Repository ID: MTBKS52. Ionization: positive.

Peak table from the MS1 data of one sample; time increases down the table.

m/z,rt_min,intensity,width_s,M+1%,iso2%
566.560,14.99,2.2e1,7,-,-
102.511,14.99,8.1e0,4,-,-
580.578,15.00,3.9e1,12,-,-
550.541,15.00,2.8e1,5,-,-
646.623,15.00,2.0e1,8,-,-
664.673,15.00,1.6e1,5,-,-
182.188,15.00,9.1e0,6,-,-
111.597,15.00,7.1e0,4,-,-
590.567,15.01,2.5e1,16,-,-
156.995,15.01,2.4e1,13,-,-
507.462,15.01,1.3e1,6,-,-
578.198,15.01,1.2e1,7,-,-
575.542,15.01,1.1e1,5,-,-
483.466,15.01,1.1e1,4,-,-
677.669,15.01,1.0e1,2,-,-
111.765,15.01,7.1e0,4,-,-
165.993,15.02,2.9e1,5,-,-
606.602,15.02,2.5e1,7,57,-
578.555,15.02,2.4e1,9,-,-
602.562,15.02,1.7e1,5,-,-
589.541,15.02,1.0e1,3,-,-
594.603,15.03,2.9e1,7,42,-
562.548,15.03,2.2e1,4,-,-
480.456,15.03,2.2e1,17,-,-
610.628,15.03,2.1e1,5,-,-
523.497,15.03,1.4e1,3,-,-
224.993,15.03,8.4e0,4,-,-
548.523,15.04,3.2e1,10,-,-
608.630,15.04,2.3e1,3,-,-
482.468,15.04,2.2e1,3,-,-
114.015,15.04,2.0e1,4,-,-
110.023,15.04,1.7e1,4,-,-
622.638,15.04,2.9e1,8,-,-
495.483,15.04,1.8e1,4,-,-
113.967,15.04,1.8e1,3,-,-
147.954,15.04,9.1e0,8,-,-
140.473,15.04,8.1e0,3,-,-
105.955,15.04,7.1e0,4,-,-
507.270,15.05,3.5e1,2,-,-
647.630,15.05,1.3e1,6,-,-
561.524,15.05,1.3e1,6,-,-
670.637,15.05,1.2e1,6,-,-
751.553,15.05,1.0e1,4,-,-
167.992,15.05,1.0e1,2,-,-
510.512,15.06,3.3e1,3,-,-
600.569,15.06,1.7e1,2,-,-
674.668,15.06,1.6e1,4,-,-
498.516,15.06,1.5e1,4,-,-
102.507,15.06,1.3e1,4,-,-
112.084,15.06,1.2e1,3,-,-
653.668,15.06,1.2e1,6,-,-
617.593,15.06,1.0e1,3,-,-
142.994,15.07,4.0e1,8,-,-
223.990,15.07,3.9e1,11,-,-
592.589,15.07,2.9e1,5,-,-
241.893,15.07,2.6e1,6,-,-
702.680,15.07,1.5e1,7,-,-
137.967,15.07,1.4e1,6,-,-
447.256,15.08,4.6e1,8,-,-
506.476,15.08,2.2e1,5,-,-
113.969,15.08,2.2e1,13,-,-
637.647,15.08,1.4e1,6,-,-
510.499,15.09,3.8e1,3,-,-
539.205,15.09,3.5e1,6,-,-
538.532,15.09,3.5e1,7,-,-
606.594,15.09,3.1e1,3,-,-
540.568,15.09,2.6e1,4,-,-
286.913,15.09,2.5e1,9,-,-
604.576,15.09,2.3e1,5,-,-
484.497,15.09,1.5e1,8,-,-
547.499,15.09,1.5e1,5,-,-
690.681,15.09,1.5e1,4,-,-
686.676,15.09,1.1e1,8,-,-
302.905,15.09,1.1e1,6,-,-
550.535,15.09,3.4e1,4,-,-
482.478,15.09,2.2e1,5,-,-
574.546,15.09,2.0e1,3,-,-
154.984,15.09,1.2e1,4,-,-
101.964,15.09,1.0e1,3,-,-
465.272,15.10,4.8e1,8,-,-
522.515,15.10,3.9e1,5,-,-
146.982,15.10,2.4e1,4,-,-
520.487,15.10,2.2e1,4,-,-
509.487,15.10,1.8e1,5,-,-
651.653,15.10,1.4e1,5,-,-
623.624,15.10,1.4e1,6,-,-
495.469,15.10,8.5e0,4,-,-
117.962,15.11,2.7e1,12,-,-
526.528,15.11,2.2e1,9,-,-
103.959,15.11,2.1e1,5,-,-
666.716,15.12,1.6e1,5,-,-
578.572,15.13,3.2e1,10,-,-
568.580,15.13,2.9e1,13,-,-
492.456,15.13,1.9e1,5,-,-
672.661,15.13,1.6e1,4,-,-
519.477,15.13,1.0e1,4,-,-
100.962,15.14,2.2e1,8,-,-
593.587,15.14,2.0e1,3,-,-
674.658,15.14,1.7e1,6,-,-
109.519,15.14,8.1e0,7,-,-
138.984,15.14,4.1e1,17,-,-
565.553,15.14,1.9e1,7,-,-
553.558,15.14,1.6e1,8,-,-
531.473,15.14,1.3e1,6,-,-
466.438,15.14,1.3e1,4,-,-
610.626,15.15,2.8e1,10,-,-
660.636,15.15,2.3e1,6,-,-
633.618,15.15,2.1e1,3,-,-
528.548,15.15,8.7e0,4,-,-
539.197,15.16,2.5e1,6,-,-
244.891,15.16,2.1e1,11,-,-
617.588,15.16,1.7e1,6,-,-
136.026,15.16,1.7e1,5,-,-
521.496,15.16,1.6e1,9,-,-
662.652,15.17,2.8e1,4,-,-
338.344,15.17,2.8e1,14,-,-
656.599,15.17,2.1e1,5,-,-
313.918,15.17,1.8e1,5,-,-
657.616,15.17,1.3e1,6,-,-
111.920,15.17,1.2e1,7,-,-
498.503,15.18,2.1e1,4,-,-
137.971,15.18,1.4e1,6,-,-
147.950,15.18,9.1e0,5,-,-
483.469,15.18,8.1e0,3,-,-
540.558,15.19,2.8e1,5,-,-
572.527,15.19,2.3e1,6,-,-
102.127,15.19,1.7e1,2,-,-
635.629,15.19,1.5e1,10,-,-
612.649,15.19,1.2e1,5,-,-
545.492,15.19,1.1e1,4,-,-
562.538,15.20,3.6e1,4,-,-
110.021,15.20,2.8e1,12,-,-
146.982,15.20,2.6e1,12,-,-
560.518,15.20,2.5e1,5,-,-
635.645,15.20,1.9e1,5,-,-
587.553,15.20,1.6e1,4,-,-
927.260,15.20,1.1e1,4,-,-
101.011,15.20,4.4e1,36,-,-
593.597,15.20,3.0e1,4,-,-
574.537,15.20,2.9e1,5,-,-
467.285,15.20,2.7e1,9,-,-
648.648,15.20,2.6e1,7,-,-
453.785,15.20,2.6e1,7,-,-
604.579,15.20,2.4e1,3,-,-
602.565,15.20,2.3e1,3,-,-
562.546,15.21,3.3e1,4,-,-
586.541,15.21,2.0e1,5,-,-
603.568,15.21,1.9e1,5,-,-
113.514,15.21,1.3e1,4,-,-
167.984,15.21,1.0e1,6,-,-
245.887,15.22,4.9e1,17,-,-
634.630,15.22,3.3e1,7,-,-
512.523,15.22,2.8e1,2,-,-
672.640,15.22,2.1e1,3,48,-
509.493,15.22,2.0e1,4,-,-
165.996,15.23,3.7e1,21,-,-
510.513,15.23,3.7e1,12,-,-
608.616,15.23,3.5e1,9,-,-
117.965,15.23,3.2e1,10,-,-
642.594,15.23,1.8e1,12,-,-
302.898,15.23,1.6e1,6,-,-
178.996,15.23,1.1e1,4,-,-
246.884,15.23,9.1e0,3,-,-
522.504,15.24,4.0e1,6,-,-
590.560,15.24,3.7e1,5,-,-
114.018,15.24,2.4e1,34,-,-
658.613,15.24,2.1e1,5,-,-
663.662,15.24,1.9e1,7,-,-
577.541,15.24,1.7e1,4,-,-
564.558,15.25,4.3e1,14,-,-
594.596,15.25,3.5e1,6,-,-
482.474,15.25,3.1e1,11,-,-
496.489,15.25,2.6e1,8,42,-
664.684,15.25,2.6e1,8,-,-
110.018,15.25,2.2e1,11,-,-
103.959,15.25,2.0e1,8,-,-
670.639,15.25,1.9e1,4,-,-
607.590,15.25,1.8e1,6,-,-
652.680,15.25,1.7e1,5,-,-
223.993,15.25,4.9e1,30,-,-
690.693,15.25,1.8e1,5,-,-
356.832,15.25,1.1e1,5,-,-
528.574,15.25,1.1e1,4,-,-
629.170,15.25,8.4e0,5,-,-
186.985,15.26,4.4e1,4,-,-
666.678,15.26,2.0e1,7,-,-
156.995,15.26,1.8e1,6,-,-
182.192,15.26,1.6e1,5,-,-
704.709,15.26,1.4e1,7,-,-
524.522,15.27,4.3e1,14,-,-
534.508,15.27,4.0e1,4,-,-
576.555,15.27,3.8e1,10,-,-
582.603,15.27,3.6e1,13,-,-
467.276,15.27,3.4e1,11,-,-
622.638,15.27,2.9e1,7,-,-
600.546,15.27,2.3e1,6,-,-
543.210,15.27,2.1e1,4,-,-
553.557,15.27,1.9e1,5,-,-
639.564,15.27,1.1e1,3,-,-
157.087,15.27,8.1e0,5,-,-
562.531,15.28,3.4e1,6,-,-
646.637,15.28,3.3e1,12,-,-
498.507,15.28,3.1e1,8,-,-
565.549,15.28,2.7e1,5,-,-
674.672,15.28,2.5e1,5,-,-
644.617,15.28,2.1e1,5,-,-
480.458,15.28,1.9e1,5,-,-
102.510,15.28,1.8e1,14,-,-
101.969,15.28,1.7e1,4,-,-
665.677,15.28,1.5e1,8,-,-
137.968,15.28,1.1e1,3,-,-
551.542,15.29,2.6e1,7,-,-
313.913,15.29,2.1e1,7,-,-
100.961,15.29,2.1e1,7,-,-
625.648,15.29,2.0e1,7,-,-
712.656,15.29,8.3e0,5,-,-
618.597,15.30,2.9e1,5,-,-
660.649,15.30,2.7e1,6,-,-
577.555,15.30,2.3e1,3,-,-
678.699,15.30,1.9e1,6,-,-
698.665,15.30,1.3e1,5,-,-
927.233,15.30,1.1e1,6,-,-
102.129,15.31,1.8e1,6,-,-
108.518,15.31,9.1e0,7,-,-
593.285,15.31,4.5e1,2,-,-
624.648,15.31,3.4e1,5,-,-
494.470,15.31,3.3e1,6,-,-
142.992,15.31,3.2e1,6,-,-
185.989,15.31,1.3e1,11,-,-
149.030,15.31,8.2e0,7,-,-
138.979,15.32,3.0e1,9,-,-
553.544,15.32,1.8e1,4,-,-
574.549,15.33,3.0e1,7,-,-
674.661,15.33,2.0e1,5,-,-
525.529,15.33,1.7e1,5,-,-
103.956,15.33,1.5e1,3,-,-
536.525,15.34,4.8e1,12,-,-
632.617,15.34,3.9e1,17,-,-
512.529,15.34,2.8e1,5,-,-
563.536,15.34,2.3e1,3,-,-
543.206,15.34,2.2e1,3,-,-
592.578,15.35,3.6e1,7,-,-
568.584,15.35,3.3e1,6,-,-
560.522,15.35,3.0e1,6,-,-
544.488,15.35,1.7e1,7,-,-
552.561,15.36,4.5e1,7,-,-
648.639,15.36,2.7e1,6,-,-
523.509,15.36,2.0e1,6,-,-
615.551,15.36,1.5e1,5,-,-
636.649,15.36,4.5e1,6,-,-
526.538,15.36,3.1e1,11,48,-
674.677,15.36,2.5e1,2,-,-
575.539,15.36,2.3e1,11,-,-
702.697,15.36,2.0e1,8,-,-
561.518,15.36,1.7e1,9,-,-
495.466,15.36,1.5e1,4,-,-
542.199,15.36,1.5e1,2,-,-
145.959,15.37,4.8e1,17,-,-
553.555,15.37,2.4e1,4,-,-
539.541,15.37,2.3e1,4,-,-
535.509,15.37,2.2e1,8,-,-
690.696,15.37,1.7e1,4,-,-
684.643,15.37,1.4e1,4,-,-
507.477,15.37,1.2e1,6,-,-
604.588,15.38,4.3e1,6,-,-
496.487,15.38,3.3e1,8,-,-
700.657,15.38,1.7e1,5,-,-
533.489,15.38,1.5e1,7,-,-
447.267,15.38,1.0e1,6,-,-
574.535,15.39,3.7e1,4,-,-
622.624,15.39,2.9e1,4,-,-
562.541,15.40,4.5e1,8,-,-
508.493,15.40,3.3e1,4,-,-
577.553,15.40,2.8e1,6,-,-
595.602,15.40,2.4e1,5,-,-
664.679,15.40,2.2e1,8,-,-
601.551,15.40,1.5e1,3,-,-
241.896,15.40,1.5e1,6,-,-
478.444,15.40,1.2e1,6,-,-
534.504,15.41,4.5e1,3,-,-
602.573,15.41,3.6e1,11,-,-
635.639,15.41,2.3e1,9,-,-
505.453,15.41,1.1e1,3,-,-
592.589,15.42,4.5e1,7,-,-
138.984,15.42,3.1e1,5,-,-
616.593,15.42,3.1e1,9,-,-
609.631,15.42,2.5e1,4,-,-
484.487,15.42,1.8e1,3,-,-
477.432,15.42,7.1e0,4,-,-
510.503,15.42,3.6e1,4,-,-
621.605,15.42,2.1e1,6,-,-
113.968,15.42,1.5e1,3,-,-
476.431,15.42,7.1e0,4,-,-
578.574,15.43,4.9e1,5,-,-
603.573,15.43,2.3e1,5,-,-
302.901,15.43,1.4e1,5,-,-
156.995,15.43,1.2e1,4,-,-
613.658,15.43,1.0e1,3,-,-
582.480,15.43,9.3e0,4,-,-
620.610,15.44,4.9e1,8,-,-
520.491,15.44,4.1e1,15,-,-
546.506,15.44,2.7e1,6,-,-
614.583,15.44,2.5e1,6,-,-
575.537,15.44,1.9e1,3,-,-
466.444,15.44,1.4e1,4,-,-
588.558,15.45,3.5e1,10,-,-
537.523,15.45,2.6e1,4,-,-
678.693,15.45,2.3e1,4,-,-
672.643,15.45,2.2e1,5,-,-
544.496,15.45,1.5e1,4,-,-
453.795,15.46,2.8e1,4,-,-
560.528,15.46,2.6e1,4,-,-
136.023,15.46,2.3e1,8,-,-
117.965,15.46,1.9e1,4,-,-
587.536,15.46,1.8e1,8,-,-
102.510,15.46,1.0e1,23,-,-
618.606,15.47,4.2e1,4,-,-
646.631,15.47,3.5e1,5,-,-
512.518,15.47,3.5e1,3,-,-
511.502,15.47,1.9e1,10,-,-
617.584,15.47,1.7e1,4,-,-
664.660,15.47,3.5e1,5,-,-
581.592,15.47,2.6e1,12,-,-
663.677,15.47,2.0e1,5,-,-
631.588,15.47,1.8e1,3,-,-
645.621,15.47,1.7e1,4,-,-
548.524,15.48,4.6e1,16,-,-
597.617,15.48,2.4e1,7,-,-
601.541,15.48,1.8e1,5,-,-
527.535,15.48,1.7e1,3,-,-
529.260,15.48,1.5e1,6,-,-
510.512,15.49,3.4e1,4,-,-
607.606,15.49,2.5e1,16,-,-
103.955,15.49,1.9e1,7,-,-
535.513,15.49,1.6e1,3,-,-
514.551,15.49,1.5e1,8,-,-
588.566,15.50,3.1e1,4,-,-
138.980,15.50,2.7e1,6,-,-
688.683,15.50,2.6e1,5,-,-
690.687,15.50,2.3e1,7,-,-
651.646,15.50,1.9e1,4,-,-
110.021,15.50,1.8e1,14,-,-
245.885,15.51,4.2e1,3,-,-
534.501,15.51,4.1e1,9,-,-
526.535,15.51,4.0e1,4,-,-
467.285,15.51,2.7e1,7,-,-
595.613,15.51,2.7e1,4,-,-
647.642,15.51,1.9e1,5,-,-
635.628,15.52,3.2e1,7,-,-
454.439,15.52,1.3e1,6,-,-
637.328,15.52,7.1e0,5,-,-
551.545,15.53,3.0e1,3,-,-
165.995,15.53,3.0e1,16,-,-
595.592,15.53,2.5e1,9,-,-
544.485,15.53,2.2e1,3,-,-
678.687,15.53,2.1e1,4,-,-
575.555,15.53,2.0e1,3,-,-
137.964,15.53,1.3e1,5,-,-
667.700,15.53,1.2e1,4,-,-
109.519,15.53,9.1e0,5,-,-
660.652,15.53,3.4e1,3,-,-
100.959,15.53,1.7e1,8,-,-
596.608,15.54,4.2e1,20,-,-
541.216,15.54,3.4e1,5,-,-
117.965,15.54,2.0e1,2,-,-
702.695,15.54,1.9e1,4,-,-
185.986,15.54,1.1e1,4,-,-
496.484,15.55,3.4e1,5,-,-
644.618,15.55,3.3e1,11,-,-
675.664,15.55,2.5e1,5,-,-
601.550,15.55,2.4e1,7,-,-
607.587,15.55,2.2e1,3,-,-
686.673,15.55,2.1e1,5,-,-
687.653,15.55,1.9e1,4,-,-
241.890,15.55,1.5e1,9,-,-
639.157,15.55,8.1e0,5,-,-
634.633,15.56,4.9e1,23,-,-
658.639,15.56,2.9e1,5,-,-
584.599,15.56,2.9e1,6,-,-
591.577,15.56,2.7e1,4,-,-
549.525,15.56,2.5e1,9,-,-
508.275,15.56,2.4e1,8,-,-
654.620,15.56,1.9e1,4,-,-
470.468,15.56,1.5e1,6,-,-
650.660,15.57,3.9e1,7,-,-
563.539,15.57,3.2e1,11,-,-
665.672,15.57,2.0e1,5,-,-
629.592,15.57,1.8e1,8,-,-
480.461,15.57,1.6e1,4,-,-
559.495,15.57,1.5e1,2,-,-
494.819,15.57,1.4e1,5,-,-
101.969,15.57,1.1e1,5,-,-
167.992,15.57,9.1e0,4,-,-
522.499,15.58,4.5e1,9,-,-
630.600,15.58,3.4e1,8,-,-
662.653,15.58,3.2e1,6,-,-
512.527,15.58,3.1e1,7,-,-
628.576,15.58,2.7e1,6,-,-
642.597,15.58,2.4e1,4,-,-
619.612,15.58,2.4e1,4,-,-
